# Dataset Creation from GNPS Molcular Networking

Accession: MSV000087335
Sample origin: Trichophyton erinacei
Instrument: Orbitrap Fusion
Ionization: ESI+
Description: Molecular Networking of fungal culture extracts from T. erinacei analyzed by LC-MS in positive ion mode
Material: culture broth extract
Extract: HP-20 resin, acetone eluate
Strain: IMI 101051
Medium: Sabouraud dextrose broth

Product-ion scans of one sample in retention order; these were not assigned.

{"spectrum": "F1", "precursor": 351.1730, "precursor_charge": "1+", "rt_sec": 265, "productMz": [229.0681, 230.0581, 231.1091, 273.0441, 278.1801, 315.0301, 324.2310, 333.1431, 334.1140, 335.0961], "h": [0.259, 0.282, 0.699, 0.135, 0.167, 0.093, 0.081, 1.000, 0.870, 0.088]}

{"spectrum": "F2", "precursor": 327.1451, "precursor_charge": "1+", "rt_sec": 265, "productMz": [219.0461, 236.0811, 237.0900, 238.0030, 267.0611, 281.1011, 298.1171, 308.1680, 309.1750, 310.1151], "h": [0.271, 0.181, 1.000, 0.165, 0.220, 0.158, 0.140, 0.166, 0.602, 0.228]}

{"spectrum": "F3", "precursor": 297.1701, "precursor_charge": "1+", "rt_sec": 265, "productMz": [147.1111, 150.0621, 151.1351, 171.0771, 175.1141, 198.0641, 199.0631, 201.0970, 202.0261, 226.1731], "h": [0.174, 0.736, 0.088, 0.130, 0.244, 1.000, 0.203, 0.143, 0.208, 0.097]}

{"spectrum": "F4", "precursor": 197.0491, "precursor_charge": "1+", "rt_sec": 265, "productMz": [82.0590, 150.0511, 150.9741, 167.0270, 167.9481, 168.9500, 171.1090, 171.9580, 191.0021, 192.0611], "h": [0.055, 1.000, 0.100, 0.205, 0.111, 0.043, 0.588, 0.062, 0.053, 0.110]}

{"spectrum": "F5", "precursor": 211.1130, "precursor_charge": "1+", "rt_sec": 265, "productMz": [84.0751, 141.0600, 154.0861, 166.0940, 169.1300, 182.1931, 183.1261, 184.0460, 192.1671, 193.0901], "h": [0.169, 0.214, 0.162, 0.286, 0.436, 0.327, 1.000, 0.184, 0.392, 0.858]}

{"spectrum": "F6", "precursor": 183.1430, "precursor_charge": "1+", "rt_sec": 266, "productMz": [70.0651, 115.1151, 137.0330, 138.0231, 154.0561, 155.0220, 156.0611, 157.0711, 165.1160, 166.0351], "h": [0.086, 0.088, 0.187, 0.105, 0.200, 0.272, 1.000, 0.090, 0.170, 0.090]}

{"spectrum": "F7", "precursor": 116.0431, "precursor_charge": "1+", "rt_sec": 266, "productMz": [70.0481], "h": [1.000]}

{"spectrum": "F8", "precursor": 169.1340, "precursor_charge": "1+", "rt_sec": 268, "productMz": [98.0960, 100.0381, 112.0291, 126.0361, 140.9181, 150.0651, 150.9950, 152.1910, 152.9151, 165.0700], "h": [0.232, 0.196, 0.262, 0.252, 0.700, 0.738, 0.252, 0.148, 0.193, 1.000]}

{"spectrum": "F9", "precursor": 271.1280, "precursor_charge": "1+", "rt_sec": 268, "productMz": [169.1051, 170.0900, 198.1100, 210.1710, 211.0701, 212.0780, 225.0501, 253.0671, 254.1101, 255.0811], "h": [0.307, 0.052, 0.039, 0.029, 0.093, 0.037, 0.077, 0.490, 1.000, 0.081]}

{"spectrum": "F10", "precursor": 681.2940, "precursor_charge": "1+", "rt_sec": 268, "productMz": [286.1400, 339.0590, 396.1601, 397.1681, 493.1701, 511.2650, 512.2430, 567.2330, 568.2191, 663.2120], "h": [0.189, 0.062, 0.219, 0.096, 0.172, 1.000, 0.246, 0.227, 0.140, 0.054]}

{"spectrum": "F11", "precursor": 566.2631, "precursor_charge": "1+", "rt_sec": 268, "productMz": [396.1861, 397.2650, 453.2251, 509.3761, 520.4100, 521.3151, 538.2921, 539.3011, 548.3180, 549.2900], "h": [0.090, 0.095, 0.119, 0.151, 0.056, 0.109, 0.820, 0.247, 1.000, 0.401]}

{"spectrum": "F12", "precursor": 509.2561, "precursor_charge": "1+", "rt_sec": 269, "productMz": [339.0651, 381.2201, 396.0980, 412.1910, 438.3191, 464.2141, 481.2201, 482.2301, 491.2310, 492.2721], "h": [0.074, 0.135, 0.070, 0.118, 0.077, 0.081, 1.000, 0.244, 0.664, 0.127]}

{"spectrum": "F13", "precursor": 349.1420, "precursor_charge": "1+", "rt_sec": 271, "productMz": [202.1171, 229.1130, 247.1571, 259.1261, 271.1331, 276.1391, 313.1320, 331.1210, 332.0790, 333.0210], "h": [0.082, 1.000, 0.064, 0.064, 0.199, 0.208, 0.064, 0.827, 0.667, 0.054]}

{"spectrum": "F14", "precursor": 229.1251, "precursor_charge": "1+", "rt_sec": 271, "productMz": [144.0880, 156.0941, 156.9951, 168.1161, 169.1220, 170.0720, 183.0491, 184.0570, 185.2021, 202.0280], "h": [0.041, 0.714, 0.074, 0.452, 0.071, 0.024, 1.000, 0.126, 0.175, 0.020]}

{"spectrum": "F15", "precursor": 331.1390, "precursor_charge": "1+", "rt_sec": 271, "productMz": [202.1161, 230.1421, 253.0771, 254.0811, 271.1411, 272.1320, 285.1341, 301.1671, 313.0791, 314.0710], "h": [0.132, 0.148, 0.132, 0.162, 1.000, 0.203, 0.113, 0.229, 0.412, 0.109]}

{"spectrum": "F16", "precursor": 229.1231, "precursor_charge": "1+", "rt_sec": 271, "productMz": [144.0281, 156.0871, 157.0561, 168.1081, 169.0830, 183.1301, 184.0681, 185.1011, 201.0120], "h": [0.048, 0.809, 0.101, 0.451, 0.096, 1.000, 0.150, 0.161, 0.049]}

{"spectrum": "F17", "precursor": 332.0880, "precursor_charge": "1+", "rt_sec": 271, "productMz": [131.0671, 202.0981, 230.0880, 253.0361, 271.0771, 272.0310, 285.1331, 301.1471, 313.1120, 314.0861], "h": [0.201, 0.993, 0.318, 0.193, 1.000, 0.351, 0.184, 0.245, 0.443, 0.423]}

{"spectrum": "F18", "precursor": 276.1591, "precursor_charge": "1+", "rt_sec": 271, "productMz": [132.0640, 144.1310, 156.1181, 168.0101, 186.1081, 198.0821, 240.0961, 246.2040, 258.1011, 259.1091], "h": [0.085, 0.429, 0.420, 0.053, 0.209, 0.082, 0.119, 0.062, 1.000, 0.156]}

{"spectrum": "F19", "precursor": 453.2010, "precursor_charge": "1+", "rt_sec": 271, "productMz": [311.1190, 325.2111, 351.1271, 354.1230, 382.1800, 408.2661, 425.3150, 426.2681, 435.2561, 436.1721], "h": [0.078, 0.105, 0.082, 0.135, 0.172, 0.152, 0.628, 0.264, 1.000, 0.262]}

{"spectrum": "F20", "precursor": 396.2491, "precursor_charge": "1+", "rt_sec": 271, "productMz": [169.1271, 197.1311, 226.1730, 254.0261, 297.0561, 325.2870, 351.1860, 368.1951, 369.1571, 378.0941], "h": [0.077, 0.053, 0.055, 0.135, 0.157, 0.106, 0.119, 1.000, 0.148, 0.161]}

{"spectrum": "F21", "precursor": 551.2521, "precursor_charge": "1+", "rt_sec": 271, "productMz": [408.1601, 435.1631, 453.2941, 515.1690, 523.3060, 524.2651, 532.2550, 533.2370, 534.2200, 542.4421], "h": [0.185, 0.184, 0.175, 0.246, 0.166, 0.171, 0.912, 1.000, 0.777, 0.211]}

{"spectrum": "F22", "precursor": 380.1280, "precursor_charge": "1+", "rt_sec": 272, "productMz": [168.0981, 264.0901, 335.1651, 344.1080, 345.1150, 351.1971, 352.1320, 361.2241, 362.1480, 363.1630], "h": [0.162, 0.144, 0.387, 0.087, 0.092, 0.142, 0.105, 0.145, 1.000, 0.403]}

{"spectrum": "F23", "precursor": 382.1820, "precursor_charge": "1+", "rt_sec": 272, "productMz": [122.0931, 168.0770, 335.2241, 336.2180, 345.1171, 351.2231, 352.2570, 354.1490, 363.1131, 364.1581], "h": [0.200, 0.532, 0.945, 0.219, 0.162, 0.265, 0.200, 0.158, 1.000, 0.564]}

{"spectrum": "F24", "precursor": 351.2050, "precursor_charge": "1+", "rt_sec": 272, "productMz": [110.1061, 120.0871, 138.0901, 138.9751, 167.9671, 238.0730, 305.2380, 306.2180, 333.1941, 334.1770], "h": [0.060, 0.080, 1.000, 0.072, 0.089, 0.075, 0.477, 0.188, 0.183, 0.085]}

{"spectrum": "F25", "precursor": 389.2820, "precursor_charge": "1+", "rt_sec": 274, "productMz": [210.0870, 245.2050, 323.2151, 324.1971, 353.1481, 354.1341, 371.2291, 372.2000], "h": [0.020, 0.123, 0.700, 0.125, 0.081, 0.023, 1.000, 0.122]}

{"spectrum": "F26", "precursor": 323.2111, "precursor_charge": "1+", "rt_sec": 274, "productMz": [96.1091, 164.0761, 165.0821, 210.0841, 211.0860, 226.1521, 277.2110, 278.1620, 305.1430], "h": [0.095, 0.875, 0.109, 0.768, 0.059, 0.040, 1.000, 0.269, 0.027]}

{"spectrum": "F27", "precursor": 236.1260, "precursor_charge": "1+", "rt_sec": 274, "productMz": [92.9961, 109.0520, 120.0681, 121.1221, 147.9871, 176.0981, 177.0501, 189.1421, 218.0401], "h": [0.026, 0.029, 0.308, 0.023, 0.104, 1.000, 0.099, 0.025, 0.051]}

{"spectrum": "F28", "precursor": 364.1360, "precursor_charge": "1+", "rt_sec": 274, "productMz": [236.1021, 237.0881, 238.0030, 263.1300, 303.0911, 317.1100, 320.1320, 321.0670, 335.1681, 345.0831], "h": [0.542, 1.000, 0.086, 0.113, 0.159, 0.118, 0.194, 0.302, 0.185, 0.430]}

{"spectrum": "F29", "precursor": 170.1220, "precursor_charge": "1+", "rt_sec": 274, "productMz": [84.0011, 100.0620, 112.0351, 113.0650, 140.1161, 142.1181, 143.0871, 152.1351], "h": [0.088, 0.242, 1.000, 0.045, 0.088, 0.289, 0.044, 0.095]}

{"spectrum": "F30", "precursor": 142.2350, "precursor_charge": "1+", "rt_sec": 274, "productMz": [57.0800, 69.0121, 74.0830, 86.1231, 110.9140, 115.0801, 116.1451, 117.0030, 125.0351], "h": [0.103, 0.192, 0.073, 0.891, 0.039, 1.000, 0.073, 0.155, 0.049]}

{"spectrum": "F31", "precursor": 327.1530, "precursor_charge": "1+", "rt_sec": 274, "productMz": [209.0450, 219.0851, 220.0831, 237.1391, 238.0451, 267.0651, 297.1511, 308.1151, 309.1721, 310.1911], "h": [0.129, 0.433, 0.202, 1.000, 0.248, 0.170, 0.103, 0.103, 0.530, 0.176]}

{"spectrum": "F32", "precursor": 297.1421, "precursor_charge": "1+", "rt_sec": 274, "productMz": [147.1070, 150.0640, 175.1101, 198.0550, 199.1240, 201.2281, 252.0600, 270.2111, 278.0531, 279.1180], "h": [0.084, 0.498, 0.270, 1.000, 0.102, 0.140, 0.132, 0.103, 0.245, 0.247]}

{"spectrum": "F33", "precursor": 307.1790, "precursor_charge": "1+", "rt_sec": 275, "productMz": [196.9341, 233.1210, 249.0951, 250.0770, 251.0760, 259.1610, 261.1201, 279.0991, 289.1050, 290.1011], "h": [0.073, 0.088, 0.301, 0.086, 0.164, 0.070, 0.181, 0.191, 1.000, 0.237]}

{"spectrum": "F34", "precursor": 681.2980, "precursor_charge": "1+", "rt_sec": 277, "productMz": [286.1641, 396.1570, 397.2401, 414.1600, 493.2081, 511.2601, 512.2930, 567.2250, 568.2510, 663.3680], "h": [0.052, 0.090, 0.141, 0.047, 0.088, 1.000, 0.275, 0.360, 0.144, 0.077]}

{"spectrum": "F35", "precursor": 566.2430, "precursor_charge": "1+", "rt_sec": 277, "productMz": [285.0941, 451.9051, 453.1930, 469.2330, 509.2901, 521.2341, 538.2861, 539.3481, 548.2881, 549.2661], "h": [0.104, 0.122, 0.135, 0.114, 0.164, 0.198, 0.667, 0.211, 1.000, 0.312]}

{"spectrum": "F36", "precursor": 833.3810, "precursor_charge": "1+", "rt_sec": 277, "productMz": [397.2230, 548.3370, 730.2801, 766.3180, 796.3541, 797.2731, 798.2540, 814.3210, 815.2620, 816.2170], "h": [0.167, 0.238, 0.171, 0.189, 0.497, 0.313, 0.338, 0.430, 1.000, 0.702]}

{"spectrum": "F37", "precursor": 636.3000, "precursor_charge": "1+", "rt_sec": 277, "productMz": [351.1311, 493.2881, 521.3680, 599.2380, 600.1661, 607.2131, 617.2600, 618.2531, 619.2330, 626.9131], "h": [0.158, 0.157, 0.146, 0.494, 0.247, 0.145, 0.783, 1.000, 0.771, 0.159]}

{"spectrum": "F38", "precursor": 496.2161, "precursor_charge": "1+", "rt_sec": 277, "productMz": [155.0950, 229.1991, 286.1331, 287.0120, 296.2771, 365.2220, 400.1441, 409.2010, 478.2681, 479.1611], "h": [0.072, 0.459, 1.000, 0.118, 0.092, 0.198, 0.084, 0.469, 0.371, 0.103]}

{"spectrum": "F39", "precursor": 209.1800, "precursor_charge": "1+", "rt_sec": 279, "productMz": [70.0671, 84.1201, 112.0961, 125.0961, 126.1040, 153.0201, 180.1561, 181.1380, 182.1321], "h": [0.164, 0.388, 0.069, 1.000, 0.031, 0.144, 0.029, 0.586, 0.022]}

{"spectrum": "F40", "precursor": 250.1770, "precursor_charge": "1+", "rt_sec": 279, "productMz": [191.1341, 192.1651, 208.1881, 209.1501, 210.0040, 222.2311, 232.1241, 233.1440], "h": [0.464, 0.071, 0.054, 1.000, 0.166, 0.021, 0.199, 0.038]}

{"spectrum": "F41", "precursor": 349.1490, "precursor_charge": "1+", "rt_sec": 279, "productMz": [202.1141, 229.1161, 230.0660, 247.1501, 259.0691, 271.1111, 276.1561, 331.1570, 332.1000, 333.0031], "h": [0.087, 1.000, 0.049, 0.059, 0.060, 0.229, 0.203, 0.848, 0.591, 0.064]}

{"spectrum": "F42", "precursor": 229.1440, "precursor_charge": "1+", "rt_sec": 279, "productMz": [143.9850, 156.0601, 157.0571, 168.0981, 169.1791, 170.1291, 183.1131, 183.9081, 185.0501, 200.9891], "h": [0.027, 0.798, 0.115, 0.540, 0.073, 0.023, 1.000, 0.170, 0.160, 0.028]}

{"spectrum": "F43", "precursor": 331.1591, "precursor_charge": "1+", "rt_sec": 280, "productMz": [228.0601, 230.0711, 253.1251, 254.0160, 271.0641, 272.0401, 285.1490, 301.1221, 313.0800, 313.9971], "h": [0.108, 0.152, 0.133, 0.127, 1.000, 0.197, 0.147, 0.254, 0.365, 0.118]}

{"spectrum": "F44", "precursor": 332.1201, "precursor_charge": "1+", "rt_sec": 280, "productMz": [131.0561, 202.0771, 230.1231, 236.0801, 271.1041, 272.0310, 285.0641, 301.1161, 313.1260, 314.1060], "h": [0.216, 0.786, 0.222, 0.347, 1.000, 0.305, 0.178, 0.225, 0.557, 0.382]}

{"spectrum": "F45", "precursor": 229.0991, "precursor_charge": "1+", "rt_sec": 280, "productMz": [144.1051, 156.1031, 157.1111, 168.0481, 169.0671, 183.1471, 184.1850, 185.2111, 201.0121], "h": [0.047, 0.795, 0.099, 0.404, 0.058, 1.000, 0.124, 0.185, 0.049]}

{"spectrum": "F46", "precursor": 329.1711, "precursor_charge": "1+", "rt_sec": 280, "productMz": [185.0550, 238.0611, 239.0590, 240.9731, 269.2031, 301.1691, 302.0391, 310.2870, 311.1510, 312.0081], "h": [0.187, 0.110, 0.127, 0.100, 0.179, 0.091, 0.202, 0.146, 1.000, 0.616]}

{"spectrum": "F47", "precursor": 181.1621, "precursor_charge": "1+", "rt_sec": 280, "productMz": [70.0391, 84.0291, 111.1011, 112.1001, 113.0420, 125.0361, 125.9631, 127.1031, 153.1551, 164.1041], "h": [0.452, 0.076, 0.042, 1.000, 0.072, 0.531, 0.033, 0.028, 0.096, 0.037]}

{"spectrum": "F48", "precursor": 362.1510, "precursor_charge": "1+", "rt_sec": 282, "productMz": [236.1430, 237.1031, 262.1161, 292.1271, 302.1221, 316.0851, 320.1901, 334.1371, 344.1471, 345.1741], "h": [1.000, 0.095, 0.102, 0.069, 0.148, 0.067, 0.189, 0.121, 0.177, 0.063]}

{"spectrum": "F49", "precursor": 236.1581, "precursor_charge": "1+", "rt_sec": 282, "productMz": [92.9950, 109.1161, 120.0441, 148.0681, 176.0731, 177.0861, 189.1280, 190.0821, 208.1191, 218.0561], "h": [0.022, 0.046, 0.392, 0.147, 1.000, 0.130, 0.025, 0.030, 0.057, 0.034]}

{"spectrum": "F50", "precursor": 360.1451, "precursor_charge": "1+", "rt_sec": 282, "productMz": [147.1190, 246.1241, 313.9810, 315.0911, 316.3321, 324.0661, 332.0650, 333.2581, 342.1891, 343.1041], "h": [0.203, 0.353, 0.713, 0.232, 0.471, 0.209, 0.721, 0.442, 0.973, 1.000]}

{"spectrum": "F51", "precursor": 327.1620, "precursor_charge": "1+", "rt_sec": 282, "productMz": [209.1440, 219.1091, 220.1540, 236.1081, 237.1181, 238.0721, 249.0760, 267.0570, 309.1900, 310.0900], "h": [0.098, 0.221, 0.114, 0.120, 1.000, 0.236, 0.096, 0.185, 0.320, 0.113]}

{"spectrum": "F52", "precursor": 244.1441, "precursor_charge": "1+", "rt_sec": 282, "productMz": [120.0730, 171.0651, 172.0781, 198.1221, 199.0981], "h": [0.031, 0.132, 0.035, 1.000, 0.144]}

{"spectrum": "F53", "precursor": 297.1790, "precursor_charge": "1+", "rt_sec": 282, "productMz": [99.0680, 127.0651, 150.1101, 174.0950, 198.1211, 199.0251, 251.1551, 269.0800, 270.1031, 279.2350], "h": [0.138, 0.765, 0.716, 0.183, 1.000, 0.089, 0.109, 0.130, 0.123, 0.128]}

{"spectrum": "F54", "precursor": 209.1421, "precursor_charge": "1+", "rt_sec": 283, "productMz": [69.9571, 84.0891, 112.1060, 125.0920, 153.0271, 164.1241, 181.1821, 182.1871, 190.1091, 191.1320], "h": [0.146, 0.340, 0.081, 1.000, 0.154, 0.126, 0.697, 0.070, 0.149, 0.108]}

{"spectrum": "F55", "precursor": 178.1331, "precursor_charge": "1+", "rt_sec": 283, "productMz": [110.0570, 132.0651, 133.0181, 136.9921, 145.9581, 149.1370, 150.0370, 151.0530, 159.0531, 161.0331], "h": [0.041, 1.000, 0.231, 0.080, 0.041, 0.144, 0.121, 0.134, 0.037, 0.063]}

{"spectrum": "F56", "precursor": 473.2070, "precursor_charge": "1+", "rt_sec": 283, "productMz": [329.1320, 330.1250, 406.4420, 407.1580, 408.1611, 437.1650, 438.1271, 454.3021, 455.1560, 456.1320], "h": [0.173, 0.022, 0.020, 0.605, 0.141, 0.058, 0.020, 0.042, 1.000, 0.193]}

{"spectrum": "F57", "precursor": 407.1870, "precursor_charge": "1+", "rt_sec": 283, "productMz": [171.1141, 175.1171, 198.1051, 199.0230, 214.1591, 244.0991, 260.1301, 261.0870, 361.1571, 362.1110], "h": [0.163, 0.103, 0.542, 0.085, 0.096, 0.178, 0.649, 0.095, 1.000, 0.259]}

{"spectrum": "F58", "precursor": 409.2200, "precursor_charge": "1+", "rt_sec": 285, "productMz": [265.1761, 343.1860, 344.1460, 373.1660, 390.2421, 391.1770, 392.0430], "h": [0.128, 0.818, 0.035, 0.080, 0.043, 1.000, 0.054]}

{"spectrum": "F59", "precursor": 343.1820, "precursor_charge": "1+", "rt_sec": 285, "productMz": [105.0451, 127.1281, 150.1221, 151.1291, 196.0981, 198.0821, 244.1401, 245.0781, 297.1190, 298.0981], "h": [0.027, 0.042, 0.853, 0.090, 0.136, 0.117, 1.000, 0.151, 0.680, 0.225]}

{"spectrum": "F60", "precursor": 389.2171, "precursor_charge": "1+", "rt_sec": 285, "productMz": [210.0871, 245.1751, 323.2031, 324.0821, 341.1770, 353.2491, 354.1731, 370.1681, 371.1940, 372.1030], "h": [0.024, 0.116, 0.742, 0.125, 0.063, 0.079, 0.022, 0.046, 1.000, 0.146]}
